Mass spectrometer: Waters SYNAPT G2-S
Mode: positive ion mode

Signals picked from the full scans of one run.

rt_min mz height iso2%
6.03 890.386 2.1e4 -
6.03 1038.776 2.1e4 -
6.03 1044.888 2.1e4 -
6.03 890.289 1.9e4 -
6.03 986.899 1.9e4 -
6.03 1057.015 1.9e4 -
6.04 935.353 7.1e4 -
6.04 985.267 6.9e4 -
6.04 936.004 5.1e4 -
6.04 935.304 5.0e4 -
6.04 891.387 4.6e4 -
6.04 1041.556 3.6e4 52
6.04 1041.502 3.2e4 -
6.04 986.114 2.8e4 -
6.04 1106.178 2.7e4 -
6.04 850.460 2.6e4 -
6.04 986.328 2.6e4 -
6.04 986.481 2.6e4 -
6.04 986.738 2.5e4 -
6.04 1056.845 2.4e4 -
6.04 1103.884 2.3e4 -
6.04 1056.965 2.2e4 -
6.04 934.603 2.1e4 -
6.04 1189.582 2.1e4 -
6.04 1175.313 2.1e4 -
6.04 850.414 2.0e4 -
6.04 1119.602 2.0e4 -
6.04 1038.169 1.9e4 -
6.04 1172.128 1.9e4 -
6.04 1175.126 1.9e4 -
6.04 1119.718 1.8e4 -
6.06 986.219 3.4e4 -
6.06 851.507 3.2e4 -
6.06 1041.725 3.2e4 -
6.06 984.265 2.4e4 -
6.06 1042.282 2.4e4 -
6.06 1118.834 2.3e4 -
6.06 1099.783 2.3e4 -
6.06 1175.187 2.2e4 -
6.06 1106.119 2.2e4 -
